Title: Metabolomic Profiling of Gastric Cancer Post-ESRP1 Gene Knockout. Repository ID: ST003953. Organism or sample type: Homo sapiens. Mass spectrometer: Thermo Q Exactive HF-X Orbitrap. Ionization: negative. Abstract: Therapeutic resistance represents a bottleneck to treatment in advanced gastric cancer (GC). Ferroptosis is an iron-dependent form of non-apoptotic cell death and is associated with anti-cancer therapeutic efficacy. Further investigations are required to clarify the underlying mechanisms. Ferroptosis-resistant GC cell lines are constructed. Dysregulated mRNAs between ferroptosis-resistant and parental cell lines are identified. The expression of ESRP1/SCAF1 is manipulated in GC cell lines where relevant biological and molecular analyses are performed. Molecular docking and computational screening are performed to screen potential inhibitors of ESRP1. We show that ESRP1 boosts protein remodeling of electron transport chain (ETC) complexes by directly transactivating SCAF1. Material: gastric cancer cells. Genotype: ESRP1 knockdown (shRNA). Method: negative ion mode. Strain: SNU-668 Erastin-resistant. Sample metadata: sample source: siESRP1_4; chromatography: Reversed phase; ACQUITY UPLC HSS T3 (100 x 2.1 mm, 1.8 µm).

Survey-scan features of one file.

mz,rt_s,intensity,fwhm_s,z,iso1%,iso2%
242.8797,457,3.4e5,6,-,-,-
169.8332,458,8.7e5,17,-,-,-
138.8906,458,5.4e5,7,-,-,-
195.7996,458,4.7e5,9,-,-,-
140.9491,458,4.1e5,6,-,-,-
252.9258,458,3.6e5,5,-,-,-
184.8675,458,2.9e5,12,-,-,-
239.7601,458,4.5e5,14,-,-,-
170.8465,458,4.4e5,15,-,-,-
264.9344,458,3.0e5,8,-,-,-
168.8316,458,2.9e5,2,-,-,-
197.8180,459,6.4e5,10,-,-,-
199.8589,459,4.9e5,16,-,-,-
256.9019,459,4.2e5,5,-,-,-
148.9162,459,3.3e5,16,-,-,-
195.7586,459,8.7e5,14,-,-,-
199.8150,459,3.6e5,8,-,-,-
376.9099,460,1.6e6,14,-,-,-
167.8360,460,7.6e5,15,-,-,-
199.7539,460,5.7e5,6,-,-,-
130.8616,460,3.8e5,9,-,-,-
380.9050,460,3.4e5,7,-,-,-
112.8950,460,3.1e5,11,-,-,-
132.9225,461,3.9e5,4,-,-,-
212.8479,461,3.4e5,6,-,-,-
199.7935,461,3.3e5,7,-,-,-
159.9813,462,4.7e5,19,-,-,-
403.9288,462,4.3e5,15,-,-,-
144.9225,462,4.3e5,11,-,-,-
217.9375,462,3.3e5,20,-,-,-
171.8306,462,4.4e5,15,-,-,-
197.7966,463,7.1e5,14,-,-,-
195.7998,463,5.3e5,9,-,-,-
387.9400,463,4.7e5,8,-,-,-
168.8492,464,4.6e5,15,-,-,-
150.9530,464,4.6e5,7,-,-,-
135.9200,464,3.5e5,13,-,-,-
148.9835,465,3.0e5,18,-,-,-
163.8965,466,1.2e6,18,-,-,-
90.9869,466,8.5e5,23,-,-,-
195.7609,466,7.8e5,18,-,-,-
206.9722,466,3.3e5,14,-,-,-
102.9557,467,2.2e6,24,-,-,-
197.8615,468,8.4e5,6,-,-,-
112.9846,469,2.6e6,12,-,-,-
197.7985,469,5.7e5,4,-,-,-
195.8007,470,4.5e5,5,-,-,-
96.9590,470,3.2e6,10,-,-,-
96.9590,471,3.5e6,2,-,-,-
112.9846,471,2.8e6,3,-,-,-
102.9557,471,2.1e6,5,-,-,-
104.9588,471,5.7e5,3,-,-,-
197.7963,472,4.7e5,2,-,-,-
110.9250,472,3.3e6,2,-,-,-
150.9531,474,3.3e5,9,-,-,-
102.9877,474,4.4e5,20,-,-,-
197.8181,475,5.2e5,6,-,-,-
110.9250,475,3.4e6,2,-,-,-
110.9250,479,3.7e6,3,-,-,-
